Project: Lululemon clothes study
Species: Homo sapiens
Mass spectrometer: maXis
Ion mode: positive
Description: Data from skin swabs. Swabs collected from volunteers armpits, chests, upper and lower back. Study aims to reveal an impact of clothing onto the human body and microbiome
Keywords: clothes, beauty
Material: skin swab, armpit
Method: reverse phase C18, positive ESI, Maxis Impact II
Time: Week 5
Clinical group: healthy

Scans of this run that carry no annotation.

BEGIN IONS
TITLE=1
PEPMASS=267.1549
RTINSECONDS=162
84.0815 4
95.0472 4
98.9759 4
140.1143 5
155.0686 3
167.0616 2
180.0434 4
185.0912 4
187.0716 4
197.0367 3
203.0586 3
207.0962 3
209.1108 2
212.0759 2
219.1022 3
223.0522 3
231.1066 5
235.0346 2
238.0946 3
247.1333 4
249.0152 4
249.1114 14
249.1425 4
249.1944 3
249.2353 3
250.1195 6
254.0656 4
267.1587 100
END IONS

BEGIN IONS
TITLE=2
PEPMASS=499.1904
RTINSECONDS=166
116.0755 20
125.0480 15
139.0531 17
151.0404 23
153.0455 20
181.0495 13
205.1412 15
215.1699 13
225.1450 13
239.0866 13
239.1251 16
240.0838 24
250.0282 13
253.0286 15
280.1079 19
281.1345 27
283.1492 23
293.1552 19
305.9175 12
339.1908 13
376.7204 13
422.8594 12
431.0232 15
467.9982 13
468.7826 15
481.2960 13
495.0813 15
499.1933 100
END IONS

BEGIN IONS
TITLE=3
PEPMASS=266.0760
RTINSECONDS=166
111.0839 35
157.0139 47
170.0712 53
177.0735 49
209.1194 35
210.9000 38
225.0853 24
230.9915 38
244.0125 45
249.1136 100
249.1456 44
251.9717 27
263.0120 51
END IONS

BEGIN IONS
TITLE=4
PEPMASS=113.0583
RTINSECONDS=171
97.5899 8
113.0587 100
END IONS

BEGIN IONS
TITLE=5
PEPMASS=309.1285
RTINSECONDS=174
83.0220 16
98.9739 15
127.0400 13
135.0779 19
139.1071 16
151.0354 16
162.0190 24
173.0997 16
175.9754 17
182.0569 12
205.0927 16
214.9625 19
217.1521 18
223.0462 16
226.0153 16
228.0618 19
242.1122 15
255.0329 13
268.1820 16
270.0834 22
277.0763 23
286.0652 12
289.1318 15
291.1943 13
301.0638 24
306.1241 13
307.1337 15
309.1328 100
END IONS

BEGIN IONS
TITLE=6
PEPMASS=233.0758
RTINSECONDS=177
86.0613 19
150.9127 12
161.0366 20
179.0742 19
190.9892 24
192.1082 28
192.9649 20
197.1144 19
203.0588 24
211.1078 20
213.9226 37
214.1015 20
214.8832 13
214.9386 25
217.1017 22
221.1077 16
227.0249 23
227.9561 21
230.9576 24
231.0514 36
233.0780 100
END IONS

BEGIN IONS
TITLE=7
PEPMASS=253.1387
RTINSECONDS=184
139.0533 30
155.0712 32
192.0427 55
198.9255 35
201.9225 41
207.0959 51
217.9425 32
234.9482 100
235.2883 33
237.1462 30
END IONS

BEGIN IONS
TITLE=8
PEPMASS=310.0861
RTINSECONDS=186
165.0881 73
173.0632 59
178.0741 54
182.9975 90
189.1092 76
190.0745 76
191.0862 63
193.1343 59
203.0644 78
213.0952 90
214.0527 71
228.0681 81
231.0098 71
236.0923 54
239.0667 85
245.0675 61
247.0770 83
251.8960 71
255.0539 61
268.0779 68
281.0955 81
283.0153 63
283.1326 98
291.0779 68
293.0735 68
293.1418 63
295.0919 66
310.0868 100
END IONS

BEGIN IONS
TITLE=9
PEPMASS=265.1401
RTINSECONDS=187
123.0407 13
154.0460 14
163.9947 18
167.0667 15
191.1053 20
197.1177 18
209.1136 10
210.0073 10
215.0619 22
224.8762 15
225.9945 9
229.0645 16
230.1388 15
245.0713 8
246.0731 21
246.1168 15
247.0925 17
248.0890 9
252.0349 10
263.1283 16
265.1395 100
END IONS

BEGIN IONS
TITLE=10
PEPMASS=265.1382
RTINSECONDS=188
128.0748 6
137.0572 9
169.1739 9
173.0580 6
179.1120 7
182.0343 6
190.0552 11
196.0791 8
204.0731 9
205.0933 7
208.7654 6
209.1252 9
218.0747 6
218.9284 7
221.0995 6
235.0927 8
246.0701 5
249.1159 6
249.1637 10
252.9844 7
262.7764 5
263.0880 7
265.1413 100
END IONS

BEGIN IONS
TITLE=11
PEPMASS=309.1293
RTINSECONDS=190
137.0618 26
166.0900 36
176.1552 28
181.0146 26
181.0495 36
186.8810 45
195.1014 32
225.1301 33
229.0856 49
235.0194 22
245.0682 25
249.1127 29
264.1210 32
267.1200 22
269.0960 49
272.9680 41
276.1126 61
287.0464 39
292.2285 29
293.2029 26
307.1487 100
307.1867 28
END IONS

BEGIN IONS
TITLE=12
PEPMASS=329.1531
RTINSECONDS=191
119.0857 7
165.0573 6
177.0046 7
177.0602 6
194.1096 7
212.0787 6
214.9100 7
220.0730 10
221.0787 6
225.0912 9
238.0976 8
251.1157 6
267.1069 8
269.1221 2
283.1525 4
285.1313 6
287.0868 5
290.9056 5
294.1243 6
294.9070 4
301.1261 5
307.1133 7
311.1315 11
313.2018 4
325.0876 6
327.1735 5
329.1557 100
END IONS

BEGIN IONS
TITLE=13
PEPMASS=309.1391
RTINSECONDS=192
99.0785 7
113.0651 6
122.0420 4
127.0378 6
147.0604 4
169.1012 6
195.0624 4
195.1025 6
197.1149 7
203.0756 4
223.1176 4
228.0529 7
255.0442 5
260.1261 4
269.0960 8
271.1187 4
273.0535 4
274.1274 6
283.0821 5
290.2064 4
291.0687 5
291.1368 59
292.1343 16
293.1357 6
304.1020 4
306.8238 4
307.1527 9
309.1414 100
END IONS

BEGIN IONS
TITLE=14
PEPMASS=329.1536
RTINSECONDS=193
94.0770 95
99.0433 38
125.0591 59
179.0027 72
179.0826 67
183.0809 62
197.0953 41
211.0678 87
211.0880 51
222.0836 38
229.0582 64
237.0816 59
241.0753 100
242.9062 87
253.0951 64
257.0677 62
258.1193 59
267.1655 54
275.1538 85
279.0889 56
281.1120 62
285.8532 72
291.0415 67
292.9029 62
294.9241 51
311.1997 67
313.1843 77
327.1434 92
END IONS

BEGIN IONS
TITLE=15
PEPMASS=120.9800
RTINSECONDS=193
84.9614 79
102.9729 100
120.9799 100
END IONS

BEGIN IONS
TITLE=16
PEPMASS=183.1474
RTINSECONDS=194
95.0918 15
97.9699 10
99.0055 12
100.0725 15
115.0050 7
117.0687 13
139.0741 9
143.9971 10
156.0818 11
156.1380 100
157.1185 13
157.1390 9
159.9707 21
162.0011 12
165.0950 13
175.9832 10
178.9758 9
183.1466 87
END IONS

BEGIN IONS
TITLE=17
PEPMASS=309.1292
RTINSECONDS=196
105.0312 9
167.1051 13
176.0281 7
181.0519 10
187.1449 15
195.1039 14
215.1434 12
225.1238 11
237.1089 10
241.0225 10
243.0580 9
245.0647 12
251.1281 11
257.0579 9
269.0761 15
275.0940 10
281.0549 16
283.0483 10
284.9915 14
289.1959 11
306.6978 6
307.1115 12
309.1313 100
END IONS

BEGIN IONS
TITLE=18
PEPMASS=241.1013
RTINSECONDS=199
91.9202 16
95.0509 87
113.0570 68
122.0330 71
136.9823 87
176.0597 100
196.1260 74
218.0595 61
223.0934 58
224.9355 82
225.1446 53
229.0912 89
231.0546 82
239.0784 66
END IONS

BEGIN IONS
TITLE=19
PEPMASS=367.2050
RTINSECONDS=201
161.1379 41
193.1146 49
194.2342 32
207.1023 41
222.9478 44
229.1667 53
233.1148 62
246.1102 50
251.1221 100
251.1533 34
252.1263 37
275.1700 57
282.0541 38
287.9611 40
292.8787 32
297.8964 46
309.1653 75
336.9567 44
339.2270 37
345.1840 46
347.1848 50
348.2283 35
349.2076 38
350.1672 38
365.0876 41
365.1330 66
365.1569 69
365.1917 94
END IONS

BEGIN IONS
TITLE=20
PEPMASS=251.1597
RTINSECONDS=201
107.0862 9
123.0450 17
173.0132 9
176.0677 4
191.9209 14
194.9259 10
198.0665 11
198.9335 10
208.9752 8
209.9517 13
210.9547 12
216.9436 14
216.9905 6
226.8962 9
230.9549 3
234.9456 8
251.1608 100
END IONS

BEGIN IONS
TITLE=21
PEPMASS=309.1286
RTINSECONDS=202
93.0713 16
157.0986 17
161.0874 6
189.1309 10
191.1492 17
195.0261 17
195.9060 16
234.1041 12
235.0985 6
246.0604 12
267.0872 14
276.2050 12
282.8742 11
290.1586 9
290.8952 13
291.1296 11
293.2056 12
300.9082 16
307.1514 11
309.1302 100
END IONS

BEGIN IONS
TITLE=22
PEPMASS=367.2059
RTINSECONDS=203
150.0677 18
163.0879 24
165.0495 19
167.1052 30
169.1167 21
177.0681 18
177.9995 21
181.0868 26
190.0659 23
202.1627 19
205.0640 22
209.0789 26
221.1111 25
233.1132 28
249.0087 19
251.0994 17
251.1261 66
252.0853 18
252.1138 26
280.8615 23
288.0322 26
293.1311 17
309.1967 23
310.1745 22
350.2083 27
365.1361 60
365.1885 18
367.2086 100
END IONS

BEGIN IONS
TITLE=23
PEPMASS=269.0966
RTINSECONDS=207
175.0075 10
209.1571 9
215.0183 9
217.0527 11
219.0730 3
233.0668 9
234.9525 9
235.9487 10
247.0271 7
249.0847 11
250.9437 9
251.1255 8
252.9561 8
265.0477 12
267.2928 7
269.0992 100
END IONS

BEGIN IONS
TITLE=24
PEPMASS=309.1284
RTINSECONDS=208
108.0447 15
133.0350 11
146.0924 19
153.0220 24
153.9966 8
154.9669 17
156.0820 14
206.0864 10
215.0648 19
249.1472 16
275.1935 16
282.1180 20
289.1150 13
290.9430 19
292.8927 19
309.1290 100
END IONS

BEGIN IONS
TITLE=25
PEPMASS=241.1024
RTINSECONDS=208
80.9520 28
97.0987 27
99.0453 21
105.0722 21
154.1152 17
167.0667 24
181.0682 31
181.0897 24
193.0180 16
198.1648 26
200.2025 24
203.9194 23
207.1743 22
222.0451 16
222.1519 13
223.8917 26
225.1600 28
239.1251 15
241.1023 100
END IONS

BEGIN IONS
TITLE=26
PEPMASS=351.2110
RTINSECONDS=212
103.0751 13
132.1499 13
158.9689 15
185.0750 11
188.8901 17
201.0036 15
208.1500 7
222.0629 16
223.1118 15
223.1653 12
239.0944 16
243.0553 12
245.1898 13
265.0961 11
270.0345 15
276.8942 11
287.1679 12
289.0067 10
291.1198 16
302.8947 20
306.1475 11
323.8752 16
328.0821 17
333.2242 13
349.1690 9
349.1973 27
351.2136 100
END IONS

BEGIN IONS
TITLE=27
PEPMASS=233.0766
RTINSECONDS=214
191.0395 17
197.0173 29
207.0426 12
233.0772 100
END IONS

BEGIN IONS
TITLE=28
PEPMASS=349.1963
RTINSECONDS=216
87.0455 14
127.9622 12
135.0990 9
163.1213 8
165.0575 6
165.1241 9
193.0957 8
194.8987 10
217.1495 7
226.2104 6
233.1550 6
235.0899 12
236.9010 8
243.0618 8
246.0578 11
249.1130 11
281.0690 10
297.8834 14
299.1289 12
305.1799 12
313.1716 9
314.1688 6
317.1160 11
331.1919 8
333.2064 6
335.1869 9
347.1338 8
349.2012 100
END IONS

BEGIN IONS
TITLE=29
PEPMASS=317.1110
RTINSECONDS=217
98.9721 22
107.0103 17
107.0492 77
146.0215 22
147.0810 23
149.0160 18
149.0617 18
155.0291 20
167.0258 23
181.0497 20
195.0126 26
196.0402 17
201.0087 37
202.0074 19
206.0181 20
219.0159 19
231.0182 38
235.1296 22
249.0803 20
251.0971 27
253.0828 20
257.0905 27
260.0912 20
267.0422 26
291.0315 26
309.0554 24
315.1779 20
317.1157 100
END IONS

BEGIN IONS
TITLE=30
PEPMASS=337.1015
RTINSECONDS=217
107.0515 30
117.0173 19
133.0467 14
162.0244 36
167.0695 15
176.0365 18
182.9869 17
183.0435 15
185.0373 15
189.0053 20
195.0182 14
201.0038 25
201.0801 15
218.0808 16
220.0882 16
235.0685 14
251.1287 15
260.1008 15
278.1087 15
279.1625 14
291.0366 16
308.9068 16
317.1118 65
318.1275 20
321.1254 15
321.9003 14
335.1787 17
337.1060 100
END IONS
